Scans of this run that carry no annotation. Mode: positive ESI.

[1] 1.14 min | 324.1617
| m/e | abundance |
| ---: | ---: |
| 110.069 | 70 |
| 112.091 | 69 |
| 145.062 | 106 |
| 161.106 | 92 |
| 166.086 | 56 |
| 174.074 | 57 |
| 183.147 | 280 |
| 195.085 | 85 |
| 200.144 | 66 |
| 205.094 | 72 |
| 210.089 | 105 |
| 229.152 | 458 |
| 230.163 | 110 |
| 235.108 | 66 |
| 244.144 | 126 |
| 255.112 | 89 |
| 256.101 | 56 |
| 272.135 | 999 |
| 273.136 | 144 |
| 301.158 | 215 |
| 306.140 | 92 |
| 322.192 | 63 |

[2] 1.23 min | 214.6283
| m/e | abundance |
| ---: | ---: |
| 84.048 | 417 |
| 98.059 | 144 |
| 100.078 | 130 |
| 113.075 | 123 |
| 115.088 | 114 |
| 130.050 | 999 |
| 130.088 | 189 |
| 131.039 | 189 |
| 131.054 | 137 |
| 141.066 | 161 |
| 147.076 | 234 |
| 157.133 | 296 |
| 169.138 | 232 |
| 170.061 | 121 |
| 170.131 | 149 |
| 175.118 | 187 |
| 185.133 | 125 |
| 187.147 | 305 |
| 197.129 | 137 |
| 198.096 | 128 |
| 206.121 | 208 |
| 213.116 | 196 |

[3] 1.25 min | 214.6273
| m/e | abundance |
| ---: | ---: |
| 84.046 | 185 |
| 85.033 | 88 |
| 86.098 | 88 |
| 115.090 | 177 |
| 116.086 | 110 |
| 121.080 | 115 |
| 129.049 | 93 |
| 130.048 | 999 |
| 131.060 | 67 |
| 141.064 | 118 |
| 157.132 | 261 |
| 163.097 | 110 |
| 168.108 | 217 |
| 169.058 | 125 |
| 169.115 | 88 |
| 171.063 | 77 |
| 174.974 | 98 |
| 185.131 | 126 |
| 186.121 | 71 |
| 196.105 | 108 |
| 211.112 | 125 |
| 213.117 | 98 |

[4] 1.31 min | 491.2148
| m/e | abundance |
| ---: | ---: |
| 181.060 | 63 |
| 182.042 | 233 |
| 203.095 | 215 |
| 228.140 | 77 |
| 229.123 | 135 |
| 229.152 | 999 |
| 230.147 | 124 |
| 231.089 | 103 |
| 244.162 | 111 |
| 245.078 | 89 |
| 245.123 | 63 |
| 246.085 | 92 |
| 261.088 | 78 |
| 262.118 | 78 |
| 263.069 | 225 |
| 263.141 | 74 |
| 427.221 | 77 |
| 488.265 | 105 |
| 488.301 | 77 |
| 489.226 | 147 |
| 489.280 | 115 |
| 491.215 | 500 |

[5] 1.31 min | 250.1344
| m/e | abundance |
| ---: | ---: |
| 103.060 | 196 |
| 110.066 | 207 |
| 110.102 | 192 |
| 112.087 | 192 |
| 116.070 | 385 |
| 120.080 | 999 |
| 121.082 | 307 |
| 156.076 | 870 |
| 161.069 | 207 |
| 173.084 | 204 |
| 175.100 | 211 |
| 183.115 | 215 |
| 186.083 | 204 |
| 191.132 | 181 |
| 200.126 | 233 |
| 209.130 | 237 |
| 219.154 | 477 |
| 220.157 | 359 |
| 228.132 | 381 |
| 235.119 | 770 |
| 240.134 | 244 |
| 242.137 | 196 |

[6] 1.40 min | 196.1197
| m/e | abundance |
| ---: | ---: |
| 105.031 | 85 |
| 116.059 | 85 |
| 120.080 | 999 |
| 121.086 | 106 |
| 129.101 | 106 |
| 130.079 | 126 |
| 130.096 | 93 |
| 131.087 | 143 |
| 134.095 | 93 |
| 142.044 | 50 |
| 147.109 | 148 |
| 153.105 | 96 |
| 154.076 | 152 |
| 161.073 | 182 |
| 178.117 | 96 |
| 179.098 | 126 |
| 180.112 | 63 |
| 185.024 | 39 |
| 196.116 | 161 |

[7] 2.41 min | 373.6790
| m/e | abundance |
| ---: | ---: |
| 129.101 | 131 |
| 130.085 | 68 |
| 132.102 | 69 |
| 143.116 | 90 |
| 147.111 | 74 |
| 167.080 | 458 |
| 168.084 | 82 |
| 171.113 | 111 |
| 178.050 | 76 |
| 195.075 | 267 |
| 215.139 | 85 |
| 217.134 | 291 |
| 226.157 | 74 |
| 231.079 | 81 |
| 243.131 | 92 |
| 244.163 | 999 |
| 245.127 | 102 |
| 245.164 | 102 |
| 259.073 | 801 |
| 260.074 | 101 |
| 341.680 | 68 |
| 356.132 | 72 |

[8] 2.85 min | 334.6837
| m/e | abundance |
| ---: | ---: |
| 86.098 | 62 |
| 125.069 | 83 |
| 132.102 | 80 |
| 156.102 | 114 |
| 167.087 | 144 |
| 184.105 | 108 |
| 195.073 | 102 |
| 197.129 | 54 |
| 201.123 | 999 |
| 212.104 | 385 |
| 213.108 | 49 |
| 229.060 | 52 |
| 229.114 | 181 |
| 229.156 | 528 |
| 230.120 | 76 |
| 230.159 | 57 |
| 261.162 | 77 |
| 263.134 | 57 |
| 294.156 | 88 |
| 309.146 | 85 |
| 317.146 | 66 |
| 328.139 | 56 |

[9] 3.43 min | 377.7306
| m/e | abundance |
| ---: | ---: |
| 116.072 | 234 |
| 164.143 | 46 |
| 169.133 | 109 |
| 183.148 | 117 |
| 195.147 | 88 |
| 197.103 | 155 |
| 197.125 | 200 |
| 223.151 | 60 |
| 225.171 | 67 |
| 229.153 | 999 |
| 230.155 | 177 |
| 263.136 | 131 |
| 265.172 | 53 |
| 282.189 | 286 |
| 290.138 | 174 |
| 296.195 | 83 |
| 297.196 | 85 |
| 312.183 | 47 |
| 330.171 | 49 |
| 360.189 | 138 |
| 376.159 | 77 |
| 377.731 | 81 |

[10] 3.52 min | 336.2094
| m/e | abundance |
| ---: | ---: |
| 86.096 | 263 |
| 87.101 | 118 |
| 120.080 | 981 |
| 127.064 | 110 |
| 132.101 | 828 |
| 167.118 | 150 |
| 169.132 | 141 |
| 171.151 | 429 |
| 172.149 | 213 |
| 181.132 | 86 |
| 185.176 | 103 |
| 195.109 | 244 |
| 199.142 | 999 |
| 217.116 | 116 |
| 217.136 | 356 |
| 218.129 | 96 |
| 245.084 | 100 |
| 245.126 | 188 |
| 263.140 | 185 |
| 279.167 | 522 |
| 296.191 | 131 |
| 314.183 | 238 |

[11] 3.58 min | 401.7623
| m/e | abundance |
| ---: | ---: |
| 86.100 | 27 |
| 102.055 | 25 |
| 116.070 | 77 |
| 166.055 | 30 |
| 178.130 | 26 |
| 211.142 | 32 |
| 223.158 | 77 |
| 229.154 | 999 |
| 230.156 | 133 |
| 233.139 | 44 |
| 234.124 | 100 |
| 235.118 | 27 |
| 249.092 | 27 |
| 251.149 | 435 |
| 252.151 | 80 |
| 261.129 | 66 |
| 279.138 | 32 |
| 324.238 | 34 |
| 346.225 | 34 |
| 364.231 | 196 |
| 365.236 | 64 |
| 376.206 | 86 |

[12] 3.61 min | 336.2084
| m/e | abundance |
| ---: | ---: |
| 86.088 | 400 |
| 120.075 | 993 |
| 121.080 | 291 |
| 131.069 | 436 |
| 132.102 | 999 |
| 133.101 | 660 |
| 150.114 | 509 |
| 169.132 | 587 |
| 171.147 | 551 |
| 187.094 | 309 |
| 195.114 | 400 |
| 197.146 | 333 |
| 199.143 | 297 |
| 201.123 | 472 |
| 231.182 | 291 |
| 253.209 | 327 |
| 279.165 | 430 |
| 294.180 | 291 |
| 297.194 | 285 |
| 312.183 | 327 |
| 314.175 | 309 |
| 334.086 | 327 |

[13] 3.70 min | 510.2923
| m/e | abundance |
| ---: | ---: |
| 116.070 | 300 |
| 117.075 | 64 |
| 133.061 | 50 |
| 136.074 | 52 |
| 183.156 | 64 |
| 185.164 | 74 |
| 229.154 | 81 |
| 231.119 | 57 |
| 234.123 | 55 |
| 244.134 | 64 |
| 245.109 | 136 |
| 282.145 | 898 |
| 283.149 | 128 |
| 326.203 | 52 |
| 365.225 | 58 |
| 367.235 | 149 |
| 368.233 | 77 |
| 395.228 | 999 |
| 396.196 | 83 |
| 396.228 | 152 |
| 397.234 | 85 |
| 510.294 | 232 |

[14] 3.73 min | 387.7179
| m/e | abundance |
| ---: | ---: |
| 86.087 | 169 |
| 120.076 | 184 |
| 132.099 | 421 |
| 171.145 | 164 |
| 181.135 | 178 |
| 183.151 | 156 |
| 186.090 | 233 |
| 195.092 | 196 |
| 197.104 | 259 |
| 199.146 | 414 |
| 215.115 | 179 |
| 215.136 | 236 |
| 229.153 | 999 |
| 230.158 | 188 |
| 245.129 | 257 |
| 257.129 | 144 |
| 278.178 | 169 |
| 297.193 | 131 |
| 314.197 | 132 |
| 342.178 | 211 |
| 343.190 | 205 |
| 385.244 | 147 |

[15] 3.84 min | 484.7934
| m/e | abundance |
| ---: | ---: |
| 116.061 | 249 |
| 116.074 | 387 |
| 120.079 | 265 |
| 132.101 | 999 |
| 169.134 | 226 |
| 171.110 | 291 |
| 199.102 | 236 |
| 211.137 | 166 |
| 215.142 | 203 |
| 229.154 | 770 |
| 244.129 | 213 |
| 279.168 | 158 |
| 280.165 | 258 |
| 281.171 | 167 |
| 296.194 | 368 |
| 298.173 | 813 |
| 299.179 | 183 |
| 345.708 | 176 |
| 397.248 | 503 |
| 398.245 | 238 |
| 473.271 | 327 |
| 478.295 | 164 |

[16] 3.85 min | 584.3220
| m/e | abundance |
| ---: | ---: |
| 116.068 | 233 |
| 183.148 | 298 |
| 184.096 | 160 |
| 211.107 | 217 |
| 211.146 | 220 |
| 229.083 | 116 |
| 229.151 | 999 |
| 231.124 | 817 |
| 244.130 | 243 |
| 245.116 | 239 |
| 245.138 | 161 |
| 259.117 | 560 |
| 263.133 | 267 |
| 273.146 | 257 |
| 286.173 | 138 |
| 326.208 | 514 |
| 327.212 | 279 |
| 342.178 | 195 |
| 360.195 | 279 |
| 427.256 | 152 |
| 469.248 | 225 |
| 584.313 | 267 |

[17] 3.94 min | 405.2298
| m/e | abundance |
| ---: | ---: |
| 101.069 | 197 |
| 130.063 | 191 |
| 147.075 | 347 |
| 159.076 | 210 |
| 183.151 | 150 |
| 185.120 | 188 |
| 189.113 | 147 |
| 195.144 | 210 |
| 211.136 | 251 |
| 211.175 | 156 |
| 223.146 | 216 |
| 225.994 | 175 |
| 227.105 | 647 |
| 229.184 | 156 |
| 237.161 | 169 |
| 243.153 | 197 |
| 244.129 | 999 |
| 246.128 | 145 |
| 296.208 | 158 |
| 320.166 | 166 |
| 370.196 | 410 |
| 391.282 | 161 |

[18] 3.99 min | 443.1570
| m/e | abundance |
| ---: | ---: |
| 86.099 | 469 |
| 116.019 | 238 |
| 116.072 | 350 |
| 118.076 | 234 |
| 127.099 | 277 |
| 138.078 | 269 |
| 159.071 | 238 |
| 215.133 | 315 |
| 217.130 | 292 |
| 226.071 | 269 |
| 227.138 | 419 |
| 229.151 | 999 |
| 231.123 | 319 |
| 251.067 | 319 |
| 259.111 | 242 |
| 267.144 | 261 |
| 284.164 | 234 |
| 303.167 | 238 |
| 310.121 | 680 |
| 376.139 | 258 |
| 399.199 | 284 |
| 440.293 | 500 |

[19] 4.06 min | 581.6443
| m/e | abundance |
| ---: | ---: |
| 116.064 | 369 |
| 120.081 | 501 |
| 132.102 | 530 |
| 199.114 | 288 |
| 200.133 | 268 |
| 201.147 | 288 |
| 211.137 | 691 |
| 213.160 | 337 |
| 215.130 | 250 |
| 221.129 | 400 |
| 229.124 | 377 |
| 229.152 | 694 |
| 230.112 | 403 |
| 241.153 | 291 |
| 249.113 | 300 |
| 308.065 | 357 |
| 344.181 | 999 |
| 360.198 | 423 |
| 371.203 | 276 |
| 377.216 | 271 |
| 440.258 | 317 |
| 455.263 | 481 |

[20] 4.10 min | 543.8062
| m/e | abundance |
| ---: | ---: |
| 116.070 | 999 |
| 120.055 | 166 |
| 197.125 | 84 |
| 198.132 | 118 |
| 215.139 | 218 |
| 229.153 | 634 |
| 230.156 | 110 |
| 233.137 | 482 |
| 234.140 | 82 |
| 245.100 | 96 |
| 245.127 | 122 |
| 255.115 | 241 |
| 317.133 | 91 |
| 358.185 | 124 |
| 367.262 | 91 |
| 409.197 | 154 |
| 452.224 | 88 |
| 473.278 | 176 |
| 474.282 | 106 |
| 508.281 | 99 |
| 529.249 | 92 |
| 533.257 | 83 |

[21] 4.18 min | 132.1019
| m/e | abundance |
| ---: | ---: |
| 86.091 | 213 |
| 86.101 | 256 |
| 132.104 | 999 |

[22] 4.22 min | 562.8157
| m/e | abundance |
| ---: | ---: |
| 116.068 | 311 |
| 118.085 | 287 |
| 171.138 | 677 |
| 185.086 | 184 |
| 199.142 | 992 |
| 215.135 | 284 |
| 229.111 | 210 |
| 229.156 | 946 |
| 230.112 | 645 |
| 244.125 | 189 |
| 245.124 | 299 |
| 272.137 | 186 |
| 298.217 | 196 |
| 306.145 | 229 |
| 310.163 | 194 |
| 326.206 | 225 |
| 344.177 | 999 |
| 371.186 | 265 |
| 391.209 | 186 |
| 427.258 | 260 |
| 455.253 | 335 |
| 521.182 | 213 |

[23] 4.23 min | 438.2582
| m/e | abundance |
| ---: | ---: |
| 116.068 | 952 |
| 117.074 | 221 |
| 182.117 | 427 |
| 194.086 | 177 |
| 205.142 | 206 |
| 210.111 | 916 |
| 222.002 | 195 |
| 222.078 | 228 |
| 229.151 | 195 |
| 244.052 | 188 |
| 244.126 | 206 |
| 245.160 | 214 |
| 257.096 | 177 |
| 295.198 | 999 |
| 307.165 | 290 |
| 311.016 | 232 |
| 323.195 | 268 |
| 324.209 | 246 |
| 326.215 | 246 |
| 394.671 | 275 |
| 407.174 | 214 |
| 421.143 | 188 |

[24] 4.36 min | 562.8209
| m/e | abundance |
| ---: | ---: |
| 101.072 | 228 |
| 116.076 | 251 |
| 119.095 | 176 |
| 196.118 | 190 |
| 199.143 | 861 |
| 211.144 | 183 |
| 227.101 | 240 |
| 229.154 | 873 |
| 245.141 | 201 |
| 250.132 | 179 |
| 287.096 | 163 |
| 296.199 | 163 |
| 342.156 | 167 |
| 344.181 | 999 |
| 345.206 | 206 |
| 361.198 | 262 |
| 455.271 | 278 |
| 464.245 | 280 |
| 472.246 | 203 |
| 473.292 | 163 |
| 486.262 | 185 |
| 555.321 | 215 |

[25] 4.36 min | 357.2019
| m/e | abundance |
| ---: | ---: |
| 167.063 | 866 |
| 179.052 | 587 |
| 183.120 | 384 |
| 195.053 | 349 |
| 211.148 | 391 |
| 229.161 | 531 |
| 247.123 | 573 |
| 248.130 | 489 |
| 264.120 | 433 |
| 269.140 | 335 |
| 275.118 | 782 |
| 283.122 | 335 |
| 292.109 | 859 |
| 293.109 | 517 |
| 310.088 | 636 |
| 310.124 | 607 |
| 311.122 | 440 |
| 314.178 | 328 |
| 322.150 | 335 |
| 328.121 | 300 |
| 338.108 | 999 |
| 341.137 | 370 |

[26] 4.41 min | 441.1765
| m/e | abundance |
| ---: | ---: |
| 129.096 | 287 |
| 138.995 | 317 |
| 161.077 | 277 |
| 170.116 | 307 |
| 211.087 | 524 |
| 229.154 | 509 |
| 231.104 | 331 |
| 244.135 | 321 |
| 260.151 | 321 |
| 263.143 | 311 |
| 266.124 | 841 |
| 275.136 | 302 |
| 280.091 | 297 |
| 280.139 | 490 |
| 294.119 | 781 |
| 296.102 | 282 |
| 297.012 | 277 |
| 324.095 | 514 |
| 378.263 | 292 |
| 409.189 | 470 |
| 433.151 | 302 |
| 439.288 | 999 |

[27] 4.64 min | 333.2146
| m/e | abundance |
| ---: | ---: |
| 124.074 | 145 |
| 133.062 | 191 |
| 157.055 | 200 |
| 158.835 | 54 |
| 188.149 | 115 |
| 191.057 | 115 |
| 201.107 | 76 |
| 201.128 | 166 |
| 229.149 | 197 |
| 232.013 | 145 |
| 234.147 | 999 |
| 235.156 | 233 |
| 240.251 | 148 |
| 243.130 | 118 |
| 279.241 | 170 |
| 287.079 | 106 |
| 288.082 | 121 |
| 291.100 | 166 |
| 292.833 | 109 |
| 308.171 | 130 |
| 316.182 | 121 |
| 333.214 | 539 |

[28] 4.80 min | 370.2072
| m/e | abundance |
| ---: | ---: |
| 132.102 | 41 |
| 144.041 | 35 |
| 178.060 | 31 |
| 178.206 | 40 |
| 183.148 | 119 |
| 188.044 | 59 |
| 188.109 | 37 |
| 203.061 | 30 |
| 206.055 | 124 |
| 211.143 | 158 |
| 212.108 | 30 |
| 229.154 | 999 |
| 230.157 | 107 |
| 231.125 | 97 |
| 232.131 | 46 |
| 251.113 | 29 |
| 260.126 | 44 |
| 273.133 | 478 |
| 277.180 | 42 |
| 301.131 | 236 |
| 302.132 | 96 |
| 303.139 | 34 |

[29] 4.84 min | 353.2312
| m/e | abundance |
| ---: | ---: |
| 118.030 | 74 |
| 181.075 | 194 |
| 195.150 | 174 |
| 235.104 | 116 |
| 245.131 | 186 |
| 257.131 | 132 |
| 291.033 | 70 |
| 295.111 | 190 |
| 321.693 | 70 |
| 325.086 | 170 |
| 351.156 | 170 |
| 351.219 | 139 |
| 353.232 | 999 |

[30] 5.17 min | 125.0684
| m/e | abundance |
| ---: | ---: |
| 103.381 | 55 |
| 125.070 | 999 |

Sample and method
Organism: Staphylococcus epidermidis
Mass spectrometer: maXis
Study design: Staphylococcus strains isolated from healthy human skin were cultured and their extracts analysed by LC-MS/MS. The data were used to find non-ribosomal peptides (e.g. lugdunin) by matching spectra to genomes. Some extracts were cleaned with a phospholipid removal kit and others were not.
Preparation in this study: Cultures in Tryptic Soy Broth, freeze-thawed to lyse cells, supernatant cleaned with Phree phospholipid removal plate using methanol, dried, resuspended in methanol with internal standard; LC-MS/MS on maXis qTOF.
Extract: methanol
Material: bacterial culture supernatant extract
Medium: Tryptic Soy Broth
Setting: healthy human skin isolate
Study: Staphylococcus healthy skin isolates
Accession: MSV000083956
